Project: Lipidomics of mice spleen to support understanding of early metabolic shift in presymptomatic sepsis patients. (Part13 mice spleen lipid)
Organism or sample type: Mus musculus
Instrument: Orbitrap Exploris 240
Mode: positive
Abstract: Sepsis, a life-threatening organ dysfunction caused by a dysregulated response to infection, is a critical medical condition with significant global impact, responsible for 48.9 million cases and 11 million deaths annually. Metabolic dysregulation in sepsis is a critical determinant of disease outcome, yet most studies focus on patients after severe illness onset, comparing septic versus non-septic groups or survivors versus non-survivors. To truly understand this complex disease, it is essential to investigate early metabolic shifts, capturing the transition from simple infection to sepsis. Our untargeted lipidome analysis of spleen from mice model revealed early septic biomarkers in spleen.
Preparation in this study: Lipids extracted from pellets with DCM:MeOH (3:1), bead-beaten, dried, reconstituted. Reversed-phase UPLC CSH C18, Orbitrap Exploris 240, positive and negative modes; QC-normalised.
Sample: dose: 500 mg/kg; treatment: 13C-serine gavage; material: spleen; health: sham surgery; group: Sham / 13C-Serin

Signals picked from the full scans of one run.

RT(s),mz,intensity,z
405,802.491,2.8e5,-
406,892.258,7.1e5,1
406,788.526,3.6e5,-
406,855.514,2.6e5,1
407,836.199,3.0e6,1
407,864.230,1.3e6,1
407,520.225,7.7e5,1
407,801.161,5.1e5,1
407,841.153,2.9e5,1
407,878.241,4.6e5,1
407,857.128,3.0e5,1
408,640.231,2.2e6,1
408,844.526,5.2e5,1
408,893.193,3.1e5,1
409,740.522,1.2e6,-
409,828.551,2.3e6,1
409,790.576,5.0e5,1
410,917.145,2.8e5,-
411,770.570,5.1e5,-
411,890.524,3.1e5,1
412,772.528,1.3e6,1
412,910.218,1.1e6,1
412,955.246,6.9e5,1
412,933.127,4.3e5,1
412,919.150,2.8e5,1
412,918.149,2.8e5,-
413,968.259,1.4e6,1
413,954.244,7.0e5,-
413,728.521,7.0e5,1
414,940.228,2.1e6,1
414,938.252,2.6e5,1
416,1164.138,4.4e5,1
418,760.201,1.2e6,1
418,680.481,3.3e5,1
419,812.544,4.6e5,1
420,912.215,6.6e5,-
420,966.280,3.0e5,1
420,986.216,1.2e6,1
420,1001.269,4.9e5,1
420,1000.269,4.7e5,-
420,742.575,3.0e5,1
420,760.629,2.8e5,1
421,1042.279,5.3e5,1
421,1014.249,3.0e5,1
421,737.641,3.0e5,-
421,1074.287,2.4e5,1
422,790.538,2.7e5,1
422,854.569,2.9e5,1
423,874.491,4.9e5,1
424,858.526,7.8e5,1
424,686.219,2.5e6,1
425,729.590,5.8e5,1
425,748.185,3.2e5,1
425,896.474,2.5e5,1
430,745.191,1.1e6,-
430,299.062,4.6e5,1
430,667.176,3.4e6,1
430,786.311,2.2e6,1
430,429.089,9.8e5,1
430,765.192,9.5e5,1
430,359.029,6.9e5,1
430,759.279,5.1e5,-
430,865.232,4.5e5,-
430,760.272,3.0e5,-
430,528.410,2.9e5,-
431,785.285,7.7e5,-
431,355.070,6.8e5,1
431,750.217,2.6e5,1
431,729.236,2.6e5,-
431,684.204,2.5e5,-
431,446.121,2.4e5,-
431,757.554,2.4e5,-
432,800.322,2.7e6,1
432,816.264,5.4e5,1
432,445.120,4.9e5,-
432,468.390,3.5e5,-
432,629.196,3.4e5,-
432,609.327,2.9e5,-
432,816.507,2.6e5,-
432,790.248,2.0e6,1
432,771.274,6.9e5,-
432,758.277,5.4e5,-
432,866.227,4.3e5,-
432,519.139,2.9e5,-
432,651.145,2.8e5,-
432,892.261,2.7e5,-
433,766.574,3.7e5,-
433,894.257,2.7e5,-
434,836.199,1.2e6,1
434,968.262,6.0e5,1
434,864.232,5.4e5,-
434,940.231,4.0e5,1
434,749.216,2.8e5,-
434,848.517,2.4e5,-
434,818.274,4.4e5,1
434,884.614,3.3e5,-
434,732.468,3.1e5,-
434,427.251,2.7e5,-
435,912.204,7.6e5,1
435,454.462,5.8e5,-
